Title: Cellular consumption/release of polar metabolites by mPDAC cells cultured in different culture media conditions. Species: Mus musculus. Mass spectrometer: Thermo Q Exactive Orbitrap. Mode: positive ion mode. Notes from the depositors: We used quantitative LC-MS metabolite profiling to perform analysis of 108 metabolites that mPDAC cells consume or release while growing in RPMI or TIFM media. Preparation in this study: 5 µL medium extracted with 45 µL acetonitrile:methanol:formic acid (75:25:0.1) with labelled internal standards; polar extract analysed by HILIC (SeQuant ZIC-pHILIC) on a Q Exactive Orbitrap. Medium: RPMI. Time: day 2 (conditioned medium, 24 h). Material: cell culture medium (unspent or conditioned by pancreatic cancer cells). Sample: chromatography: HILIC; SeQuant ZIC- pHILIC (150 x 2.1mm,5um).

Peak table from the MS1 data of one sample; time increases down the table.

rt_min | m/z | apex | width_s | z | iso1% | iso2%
6.97 | 156.139 | 5.6e4 | 38 | - | - | -
6.97 | 506.438 | 5.5e4 | 15 | - | - | -
6.99 | 159.092 | 4.1e5 | 20 | - | - | -
6.99 | 144.081 | 3.4e5 | 19 | - | - | -
6.99 | 239.107 | 2.6e5 | 33 | - | - | -
6.99 | 249.062 | 1.6e5 | 10 | - | - | -
6.99 | 409.188 | 8.4e4 | 8 | - | - | -
6.99 | 192.139 | 6.8e4 | 15 | - | - | -
6.99 | 283.166 | 5.0e4 | 13 | - | - | -
6.99 | 411.559 | 4.8e4 | 8 | - | - | -
6.99 | 236.129 | 4.7e4 | 11 | - | - | -
6.99 | 238.156 | 4.6e4 | 12 | - | - | -
6.99 | 360.172 | 4.5e4 | 7 | - | - | -
7.01 | 198.088 | 1.7e5 | 19 | - | - | -
7.01 | 138.055 | 1.3e5 | 13 | - | - | -
7.01 | 163.108 | 9.7e4 | 20 | - | - | -
7.01 | 142.123 | 6.6e4 | 17 | - | - | -
7.01 | 256.175 | 6.0e4 | 12 | - | - | -
7.01 | 469.815 | 5.8e4 | 17 | - | - | -
7.01 | 294.207 | 5.4e4 | 6 | - | - | -
7.03 | 212.106 | 1.3e5 | 13 | - | - | -
7.03 | 482.406 | 8.9e4 | 21 | - | - | -
7.05 | 468.390 | 1.0e5 | 12 | - | - | -
7.05 | 113.108 | 7.1e4 | 19 | - | - | -
7.05 | 208.134 | 6.1e4 | 12 | - | - | -
7.05 | 199.170 | 5.3e4 | 36 | - | - | -
7.05 | 206.216 | 5.2e4 | 14 | - | - | -
7.05 | 312.404 | 4.6e4 | 8 | - | - | -
7.07 | 214.181 | 6.0e4 | 33 | - | - | -
7.07 | 138.024 | 5.9e4 | 13 | - | - | -
7.07 | 648.463 | 5.8e4 | 10 | - | - | -
7.07 | 388.343 | 5.4e4 | 26 | - | - | -
7.07 | 193.095 | 5.2e4 | 10 | - | - | -
7.07 | 111.737 | 4.6e4 | 8 | - | - | -
7.09 | 118.123 | 2.9e5 | 15 | - | - | -
7.09 | 155.155 | 2.1e5 | 17 | - | - | -
7.09 | 174.097 | 1.1e5 | 36 | - | - | -
7.09 | 172.153 | 7.3e4 | 56 | - | - | -
7.09 | 191.165 | 6.7e4 | 19 | - | - | -
7.09 | 256.176 | 5.7e4 | 26 | - | - | -
7.09 | 90.055 | 5.6e4 | 38 | - | - | -
7.11 | 235.081 | 9.4e4 | 30 | - | - | -
7.11 | 104.067 | 9.0e4 | 13 | - | - | -
7.11 | 394.353 | 8.9e4 | 63 | - | - | -
7.13 | 210.088 | 8.2e4 | 38 | - | - | -
7.13 | 120.066 | 6.7e4 | 44 | - | - | -
7.13 | 236.074 | 6.5e4 | 17 | - | - | -
7.13 | 114.092 | 6.1e4 | 17 | - | - | -
7.13 | 250.202 | 6.0e4 | 8 | - | - | -
7.13 | 76.076 | 4.4e4 | 13 | - | - | -
7.15 | 161.066 | 1.3e5 | 31 | - | - | -
7.15 | 215.041 | 9.0e4 | 19 | - | - | -
7.15 | 152.094 | 7.5e4 | 17 | - | - | -
7.15 | 330.056 | 6.7e4 | 13 | - | - | -
7.15 | 326.197 | 6.4e4 | 42 | - | - | -
7.15 | 424.364 | 5.1e4 | 23 | - | - | -
7.17 | 205.085 | 5.0e5 | 14 | - | - | -
7.17 | 193.119 | 1.9e5 | 17 | - | - | -
7.17 | 134.064 | 1.1e5 | 23 | - | - | -
7.17 | 190.083 | 1.0e5 | 18 | - | - | -
7.17 | 103.087 | 8.3e4 | 42 | - | - | -
7.17 | 194.103 | 8.2e4 | 14 | - | - | -
7.17 | 467.386 | 7.0e4 | 14 | - | - | -
7.17 | 212.113 | 6.9e4 | 20 | - | - | -
7.17 | 350.412 | 5.2e4 | 18 | - | - | -
7.17 | 245.195 | 5.0e4 | 13 | - | - | -
7.17 | 332.150 | 4.8e4 | 31 | - | - | -
7.17 | 512.417 | 4.6e4 | 14 | - | - | -
7.17 | 202.108 | 4.5e4 | 35 | - | - | -
7.19 | 176.094 | 4.9e5 | 19 | - | - | -
7.19 | 174.014 | 1.7e5 | 18 | - | - | -
7.19 | 325.039 | 1.3e5 | 20 | - | - | -
7.19 | 222.113 | 1.2e5 | 42 | - | - | -
7.19 | 745.220 | 8.4e4 | 19 | - | - | -
7.19 | 227.066 | 6.3e4 | 10 | - | - | -
7.19 | 145.986 | 5.5e4 | 42 | - | - | -
7.19 | 334.191 | 5.1e4 | 20 | - | - | -
7.19 | 824.702 | 4.9e4 | 13 | - | - | -
7.21 | 259.093 | 5.2e5 | 12 | 1 | 15 | -
7.21 | 244.093 | 4.4e5 | 13 | 1 | 14 | -
7.21 | 244.119 | 4.1e5 | 17 | - | - | -
7.21 | 147.077 | 2.8e5 | 25 | - | - | -
7.21 | 264.110 | 2.4e5 | 13 | - | - | -
7.21 | 152.032 | 2.1e5 | 15 | - | - | -
7.21 | 302.122 | 2.0e5 | 15 | - | - | -
7.21 | 193.059 | 2.0e5 | 14 | - | - | -
7.21 | 303.057 | 1.7e5 | 12 | - | - | -
7.21 | 102.128 | 1.3e5 | 15 | - | - | -
7.21 | 84.045 | 1.3e5 | 24 | - | - | -
7.21 | 451.954 | 1.1e5 | 32 | - | - | -
7.21 | 141.066 | 7.2e4 | 19 | - | - | -
7.21 | 223.665 | 7.0e4 | 11 | - | - | -
7.21 | 308.074 | 6.5e4 | 13 | - | - | -
7.21 | 250.052 | 6.3e4 | 21 | - | - | -
7.21 | 264.160 | 5.8e4 | 19 | - | - | -
7.21 | 181.015 | 5.4e4 | 23 | - | - | -
7.21 | 159.584 | 5.2e4 | 7 | - | - | -
7.21 | 106.046 | 5.1e4 | 14 | - | - | -
7.21 | 236.129 | 4.9e4 | 23 | - | - | -
7.21 | 865.338 | 4.5e4 | 7 | - | - | -
7.21 | 246.171 | 4.4e4 | 21 | - | - | -
7.23 | 275.105 | 7.3e4 | 17 | - | - | -
7.23 | 267.110 | 7.1e4 | 12 | - | - | -
7.23 | 186.149 | 4.7e4 | 22 | - | - | -
7.25 | 216.124 | 4.1e5 | 13 | - | - | -
7.25 | 234.134 | 1.6e5 | 15 | - | - | -
7.25 | 177.070 | 8.9e4 | 62 | - | - | -
7.25 | 70.034 | 8.3e4 | 13 | - | - | -
7.25 | 175.108 | 6.7e4 | 34 | - | - | -
7.25 | 522.873 | 6.5e4 | 47 | - | - | -
7.25 | 142.117 | 5.9e4 | 31 | - | - | -
7.25 | 138.048 | 5.3e4 | 7 | - | - | -
7.25 | 258.182 | 4.8e4 | 35 | - | - | -
7.25 | 198.076 | 4.7e4 | 8 | - | - | -
7.25 | 159.466 | 4.5e4 | 7 | - | - | -
7.27 | 168.077 | 3.0e5 | 56 | - | - | -
7.27 | 136.043 | 2.2e5 | 43 | - | - | -
7.27 | 166.054 | 1.8e5 | 34 | - | - | -
7.27 | 349.140 | 1.6e5 | 12 | - | - | -
7.27 | 302.148 | 1.1e5 | 23 | - | - | -
7.27 | 216.067 | 8.3e4 | 18 | - | - | -
7.27 | 200.129 | 6.4e4 | 30 | - | - | -
7.27 | 112.051 | 6.3e4 | 25 | - | - | -
7.27 | 323.161 | 5.9e4 | 32 | - | - | -
7.27 | 180.102 | 5.8e4 | 36 | - | - | -
7.27 | 245.122 | 5.8e4 | 14 | - | - | -
7.27 | 198.124 | 5.7e4 | 40 | - | - | -
7.27 | 253.124 | 5.7e4 | 13 | - | - | -
7.27 | 154.087 | 5.5e4 | 25 | - | - | -
7.27 | 137.071 | 5.0e4 | 14 | - | - | -
7.29 | 264.167 | 1.6e5 | 12 | - | - | -
7.29 | 104.074 | 1.1e5 | 32 | - | - | -
7.29 | 638.095 | 8.6e4 | 10 | - | - | -
7.29 | 246.134 | 8.3e4 | 16 | - | - | -
7.29 | 200.103 | 8.2e4 | 32 | - | - | -
7.29 | 195.996 | 7.5e4 | 38 | - | - | -
7.29 | 188.092 | 6.7e4 | 12 | - | - | -
7.29 | 172.110 | 5.0e4 | 40 | - | - | -
7.29 | 213.143 | 4.5e4 | 28 | - | - | -
7.31 | 269.071 | 1.4e5 | 12 | - | - | -
7.31 | 138.095 | 1.1e5 | 6 | - | - | -
7.31 | 167.101 | 1.0e5 | 18 | - | - | -
7.31 | 186.161 | 7.5e4 | 26 | - | - | -
7.31 | 289.161 | 6.4e4 | 14 | - | - | -
7.33 | 296.157 | 4.5e5 | 10 | - | - | -
7.33 | 229.123 | 2.4e5 | 12 | 1 | 25 | 20
7.33 | 146.083 | 1.2e5 | 16 | - | - | -
7.33 | 242.114 | 1.1e5 | 11 | - | - | -
7.33 | 191.093 | 8.7e4 | 16 | - | - | -
7.33 | 267.167 | 7.8e4 | 12 | - | - | -
7.33 | 317.208 | 7.1e4 | 10 | - | - | -
7.33 | 360.324 | 5.7e4 | 17 | - | - | -
7.35 | 129.076 | 4.3e5 | 13 | - | - | -
7.35 | 164.094 | 4.1e5 | 13 | - | - | -
7.35 | 116.072 | 1.9e5 | 10 | - | - | -
7.35 | 405.201 | 6.7e4 | 24 | - | - | -
7.35 | 236.150 | 5.6e4 | 13 | - | - | -
7.35 | 252.145 | 4.6e4 | 11 | - | - | -
7.37 | 196.111 | 6.3e5 | 8 | - | - | -
7.37 | 189.087 | 5.4e5 | 11 | - | - | -
7.37 | 211.069 | 2.3e5 | 11 | - | - | -
7.37 | 183.161 | 9.9e4 | 51 | - | - | -
7.37 | 268.150 | 9.0e4 | 12 | - | - | -
7.37 | 167.013 | 7.1e4 | 20 | - | - | -
7.37 | 166.094 | 6.6e4 | 16 | - | - | -
7.37 | 468.304 | 6.5e4 | 6 | - | - | -
7.37 | 147.081 | 5.4e4 | 16 | - | - | -
7.37 | 192.062 | 4.7e4 | 7 | - | - | -
7.37 | 243.075 | 4.5e4 | 7 | - | - | -
7.37 | 225.099 | 4.4e4 | 12 | - | - | -
7.39 | 218.093 | 2.9e5 | 11 | - | - | -
7.39 | 138.095 | 1.9e5 | 8 | - | - | -
7.39 | 209.114 | 1.5e5 | 10 | - | - | -
7.39 | 167.113 | 1.0e5 | 16 | - | - | -
7.39 | 226.083 | 8.7e4 | 10 | - | - | -
7.39 | 161.093 | 5.1e4 | 14 | - | - | -
7.39 | 212.150 | 5.0e4 | 31 | - | - | -
7.39 | 208.040 | 5.0e4 | 12 | - | - | -
7.41 | 190.099 | 5.0e4 | 14 | - | - | -
7.41 | 151.036 | 4.8e4 | 7 | - | - | -
7.41 | 234.088 | 4.3e4 | 8 | - | - | -
7.41 | 283.166 | 4.3e4 | 12 | - | - | -
7.43 | 161.074 | 2.4e5 | 7 | - | - | -
7.43 | 342.203 | 1.3e5 | 32 | - | - | -
7.43 | 205.119 | 1.1e5 | 10 | - | - | -
7.43 | 326.124 | 1.0e5 | 10 | - | - | -
7.43 | 258.109 | 7.2e4 | 7 | - | - | -
7.43 | 89.071 | 6.9e4 | 49 | - | - | -
7.43 | 298.177 | 5.9e4 | 14 | - | - | -
7.43 | 227.064 | 5.7e4 | 5 | - | - | -
7.43 | 169.098 | 5.0e4 | 34 | - | - | -
7.43 | 452.396 | 4.9e4 | 20 | - | - | -
7.43 | 227.140 | 4.5e4 | 12 | - | - | -
7.45 | 179.056 | 1.4e5 | 14 | - | - | -
7.45 | 301.172 | 9.7e4 | 13 | - | - | -
7.45 | 180.077 | 9.5e4 | 7 | - | - | -
7.45 | 302.276 | 9.0e4 | 17 | - | - | -
7.45 | 121.040 | 8.0e4 | 7 | - | - | -
7.45 | 179.049 | 5.3e4 | 8 | - | - | -
7.45 | 408.369 | 5.3e4 | 23 | - | - | -
7.45 | 171.105 | 5.1e4 | 34 | - | - | -
7.47 | 152.102 | 2.5e5 | 10 | - | - | -
7.47 | 230.114 | 1.2e5 | 22 | - | - | -
7.47 | 134.091 | 8.1e4 | 8 | - | - | -
7.47 | 140.048 | 7.6e4 | 8 | - | - | -
7.47 | 223.149 | 6.5e4 | 17 | - | - | -
7.47 | 106.075 | 4.9e4 | 35 | - | - | -
7.49 | 184.072 | 5.0e5 | 11 | 1 | 8 | -
7.49 | 316.191 | 8.3e4 | 24 | - | - | -
7.49 | 228.098 | 7.7e4 | 12 | - | - | -
7.49 | 181.100 | 7.3e4 | 10 | - | - | -
7.49 | 260.137 | 5.4e4 | 7 | - | - | -
7.49 | 220.082 | 4.9e4 | 10 | - | - | -
7.51 | 137.083 | 1.3e5 | 29 | - | - | -
7.51 | 162.097 | 1.0e5 | 20 | - | - | -
7.51 | 203.140 | 4.4e4 | 8 | - | - | -
7.53 | 72.081 | 3.6e5 | 4 | - | - | -
7.55 | 243.080 | 2.1e5 | 12 | - | - | -
7.55 | 283.073 | 1.9e5 | 12 | - | - | -
7.57 | 128.954 | 4.1e5 | 47 | - | - | -
7.57 | 104.074 | 1.0e5 | 24 | - | - | -
7.57 | 168.946 | 6.2e4 | 34 | - | - | -
7.57 | 156.102 | 4.8e4 | 14 | - | - | -
7.59 | 264.156 | 4.1e5 | 12 | - | - | -
7.59 | 236.145 | 1.5e5 | 18 | - | - | -
7.59 | 247.148 | 1.3e5 | 12 | - | - | -
7.59 | 119.083 | 8.7e4 | 7 | - | - | -
7.59 | 346.195 | 7.6e4 | 8 | - | - | -
7.59 | 182.132 | 7.1e4 | 8 | - | - | -
7.59 | 262.150 | 6.4e4 | 7 | - | - | -
7.59 | 98.072 | 6.3e4 | 34 | - | - | -
7.61 | 170.093 | 5.8e5 | 14 | 1 | 12 | -
7.61 | 400.888 | 2.0e5 | 40 | - | - | -
7.61 | 134.081 | 1.4e5 | 34 | - | - | -
7.61 | 177.116 | 8.2e4 | 12 | - | - | -
7.61 | 297.218 | 5.5e4 | 13 | - | - | -
7.61 | 278.212 | 5.0e4 | 5 | - | - | -
7.61 | 191.104 | 4.8e4 | 16 | - | - | -
7.63 | 130.087 | 1.8e5 | 36 | - | - | -
7.63 | 378.170 | 1.2e5 | 7 | - | - | -
7.63 | 187.108 | 8.6e4 | 23 | - | - | -
7.63 | 142.087 | 8.1e4 | 50 | - | - | -
7.63 | 135.103 | 5.5e4 | 8 | - | - | -
7.63 | 157.061 | 5.4e4 | 18 | - | - | -
7.63 | 330.203 | 5.3e4 | 8 | - | - | -
7.63 | 151.087 | 4.7e4 | 10 | - | - | -
7.65 | 356.218 | 4.1e5 | 14 | 1 | 19 | -
7.65 | 118.092 | 2.7e5 | 12 | - | - | -
7.65 | 118.106 | 1.6e5 | 8 | - | - | -
7.65 | 118.066 | 9.3e4 | 6 | - | - | -
7.65 | 300.202 | 8.4e4 | 10 | - | - | -
7.67 | 158.154 | 4.9e5 | 41 | - | - | -
7.67 | 76.094 | 2.9e5 | 13 | - | - | -
7.67 | 196.064 | 1.9e5 | 16 | - | - | -
7.67 | 455.422 | 1.6e5 | 11 | - | - | -
7.67 | 212.106 | 1.5e5 | 12 | - | - | -
7.67 | 424.032 | 1.4e5 | 10 | - | - | -
7.67 | 122.100 | 1.4e5 | 12 | - | - | -
7.67 | 164.130 | 1.2e5 | 11 | - | - | -
7.67 | 261.145 | 1.2e5 | 17 | - | - | -
7.67 | 523.457 | 7.1e4 | 7 | - | - | -
7.67 | 419.317 | 5.4e4 | 17 | - | - | -
7.67 | 616.177 | 5.3e4 | 41 | - | - | -
7.69 | 119.084 | 3.1e5 | 12 | - | - | -
7.69 | 329.175 | 3.0e5 | 10 | - | - | -
7.69 | 195.135 | 1.7e5 | 17 | - | - | -
7.69 | 315.159 | 1.4e5 | 12 | - | - | -
7.69 | 162.051 | 1.3e5 | 13 | - | - | -
7.69 | 265.102 | 1.2e5 | 19 | - | - | -
7.69 | 288.204 | 1.1e5 | 18 | - | - | -
7.69 | 213.094 | 1.1e5 | 18 | - | - | -
7.69 | 260.147 | 9.3e4 | 11 | - | - | -
7.69 | 243.120 | 8.9e4 | 13 | - | - | -
7.69 | 261.031 | 8.2e4 | 11 | - | - | -
7.69 | 138.030 | 7.7e4 | 8 | - | - | -
7.69 | 360.199 | 7.7e4 | 10 | - | - | -
7.69 | 115.123 | 7.2e4 | 16 | - | - | -
7.69 | 239.149 | 7.1e4 | 8 | - | - | -
7.69 | 350.413 | 6.8e4 | 13 | - | - | -
7.69 | 98.817 | 6.6e4 | 10 | - | - | -
7.69 | 86.032 | 4.5e4 | 8 | - | - | -
7.71 | 278.162 | 1.4e5 | 8 | - | - | -
7.71 | 304.120 | 1.3e5 | 17 | - | - | -
7.71 | 865.331 | 1.2e5 | 8 | - | - | -
7.71 | 469.807 | 8.6e4 | 17 | - | - | -
7.71 | 411.286 | 8.4e4 | 13 | - | - | -
7.71 | 158.097 | 8.3e4 | 32 | - | - | -
7.71 | 194.049 | 8.0e4 | 14 | - | - | -
7.71 | 196.081 | 7.8e4 | 16 | - | - | -
7.71 | 100.076 | 7.8e4 | 16 | - | - | -
7.71 | 341.049 | 7.8e4 | 14 | - | - | -
7.71 | 256.782 | 7.3e4 | 14 | - | - | -
7.71 | 89.217 | 7.2e4 | 13 | - | - | -
7.71 | 224.285 | 7.0e4 | 6 | - | - | -
7.71 | 165.625 | 7.0e4 | 10 | - | - | -
7.71 | 96.081 | 6.6e4 | 6 | - | - | -
7.71 | 82.048 | 6.5e4 | 57 | - | - | -
7.71 | 360.172 | 6.3e4 | 7 | - | - | -
7.71 | 237.908 | 5.9e4 | 10 | - | - | -
7.71 | 160.580 | 5.0e4 | 8 | - | - | -
7.73 | 300.106 | 6.4e5 | 13 | 1 | 13 | -
7.73 | 118.081 | 3.4e5 | 11 | - | - | -
7.73 | 553.839 | 1.3e5 | 10 | - | - | -
7.73 | 118.096 | 1.2e5 | 16 | - | - | -
7.73 | 267.146 | 1.2e5 | 17 | - | - | -
7.73 | 202.043 | 1.1e5 | 12 | - | - | -
7.73 | 356.101 | 1.0e5 | 13 | - | - | -
7.73 | 117.066 | 9.2e4 | 30 | - | - | -
7.73 | 192.272 | 7.7e4 | 16 | - | - | -
7.73 | 150.225 | 6.6e4 | 17 | - | - | -
7.73 | 233.122 | 6.2e4 | 10 | - | - | -
7.73 | 688.082 | 5.6e4 | 8 | - | - | -
7.73 | 156.139 | 5.1e4 | 10 | - | - | -
7.73 | 74.226 | 5.1e4 | 10 | - | - | -
7.73 | 72.399 | 4.9e4 | 5 | - | - | -
7.75 | 250.115 | 1.8e5 | 12 | - | - | -
7.75 | 300.244 | 1.3e5 | 18 | - | - | -
7.75 | 157.170 | 8.7e4 | 55 | - | - | -
7.75 | 74.615 | 8.7e4 | 5 | - | - | -
7.75 | 138.026 | 8.5e4 | 7 | - | - | -
7.75 | 123.041 | 8.1e4 | 26 | - | - | -
7.75 | 85.195 | 6.9e4 | 8 | - | - | -
7.75 | 119.963 | 6.7e4 | 11 | - | - | -
7.75 | 129.531 | 6.7e4 | 6 | - | - | -
7.75 | 89.079 | 6.6e4 | 56 | - | - | -
7.75 | 294.207 | 6.4e4 | 8 | - | - | -
7.75 | 203.103 | 6.0e4 | 32 | - | - | -
7.75 | 125.920 | 6.0e4 | 11 | - | - | -
7.75 | 75.486 | 5.5e4 | 5 | - | - | -
7.77 | 214.108 | 3.7e5 | 14 | - | - | -
7.77 | 128.071 | 2.1e5 | 20 | - | - | -
7.77 | 164.067 | 1.7e5 | 12 | - | - | -
7.77 | 322.088 | 1.5e5 | 14 | - | - | -
7.77 | 204.107 | 1.4e5 | 13 | - | - | -
7.77 | 668.126 | 1.2e5 | 10 | - | - | -
7.77 | 350.419 | 8.1e4 | 12 | - | - | -
7.77 | 384.584 | 8.0e4 | 11 | - | - | -
7.77 | 199.145 | 7.3e4 | 5 | - | - | -
7.77 | 268.015 | 6.8e4 | 7 | - | - | -
7.77 | 89.071 | 6.4e4 | 7 | - | - | -
7.77 | 352.322 | 5.8e4 | 24 | - | - | -
7.77 | 292.118 | 5.7e4 | 6 | - | - | -
7.77 | 437.018 | 5.4e4 | 17 | - | - | -
7.77 | 155.740 | 4.9e4 | 13 | - | - | -
7.79 | 232.118 | 6.3e5 | 13 | - | - | -
7.79 | 382.098 | 1.6e5 | 13 | - | - | -
7.79 | 221.093 | 1.5e5 | 14 | - | - | -
7.79 | 278.095 | 1.2e5 | 13 | - | - | -
7.79 | 226.108 | 9.9e4 | 37 | - | - | -
7.79 | 125.091 | 4.9e4 | 22 | - | - | -
7.81 | 150.059 | 3.5e5 | 5 | - | - | -
7.81 | 278.149 | 2.0e5 | 14 | - | - | -
7.81 | 174.088 | 8.9e4 | 29 | - | - | -
7.81 | 178.108 | 8.3e4 | 20 | - | - | -
7.83 | 216.124 | 2.3e5 | 16 | - | - | -
7.83 | 129.103 | 1.4e5 | 29 | - | - | -
7.83 | 278.058 | 1.0e5 | 13 | - | - | -
7.83 | 200.165 | 9.4e4 | 6 | - | - | -
7.83 | 213.124 | 9.1e4 | 66 | - | - | -
7.83 | 208.134 | 7.4e4 | 7 | - | - | -
7.83 | 120.066 | 6.2e4 | 8 | - | - | -
7.83 | 142.117 | 5.4e4 | 11 | - | - | -
7.85 | 152.102 | 2.9e5 | 13 | - | - | -
7.85 | 217.119 | 1.2e5 | 17 | - | - | -
7.85 | 134.091 | 7.9e4 | 5 | - | - | -
7.85 | 482.406 | 7.5e4 | 8 | - | - | -
7.85 | 174.097 | 5.7e4 | 6 | - | - | -
7.87 | 132.067 | 2.8e5 | 12 | - | - | -
7.87 | 175.072 | 2.7e5 | 12 | - | - | -
7.87 | 145.061 | 1.8e5 | 8 | - | - | -
7.89 | 127.051 | 2.5e5 | 11 | - | - | -
7.89 | 136.106 | 2.4e5 | 15 | - | - | -
7.89 | 98.071 | 7.9e4 | 11 | - | - | -
7.91 | 99.056 | 3.9e5 | 190 | - | - | -
7.91 | 224.129 | 9.7e4 | 8 | - | - | -
7.93 | 122.094 | 3.2e5 | 5 | - | - | -
7.93 | 195.122 | 2.3e5 | 74 | - | - | -
7.95 | 185.093 | 3.3e5 | 93 | - | - | -
7.95 | 226.149 | 2.9e5 | 17 | - | - | -
7.95 | 142.134 | 2.7e5 | 85 | - | - | -
7.95 | 195.089 | 1.7e5 | 7 | - | - | -
7.95 | 98.790 | 1.6e5 | 11 | - | - | -
7.97 | 121.073 | 5.1e5 | 14 | - | - | -
7.97 | 182.112 | 4.3e5 | 12 | - | - | -
7.97 | 194.049 | 3.3e5 | 13 | - | - | -
7.97 | 294.447 | 2.2e5 | 19 | - | - | -
7.97 | 90.458 | 1.2e5 | 19 | - | - | -
7.99 | 121.100 | 5.3e5 | 5 | - | - | -
7.99 | 354.203 | 5.0e5 | 14 | - | - | -
7.99 | 117.078 | 4.6e5 | 14 | - | - | -
7.99 | 160.035 | 3.3e5 | 8 | - | - | -
7.99 | 121.071 | 3.0e5 | 15 | - | - | -
7.99 | 453.406 | 2.1e5 | 15 | - | - | -
7.99 | 250.888 | 2.1e5 | 17 | - | - | -
7.99 | 128.709 | 1.9e5 | 17 | - | - | -
7.99 | 464.231 | 1.9e5 | 15 | - | - | -
7.99 | 271.381 | 1.8e5 | 9 | - | - | -
7.99 | 146.713 | 1.7e5 | 21 | - | - | -
7.99 | 108.151 | 1.7e5 | 18 | - | - | -
7.99 | 340.825 | 1.6e5 | 11 | - | - | -
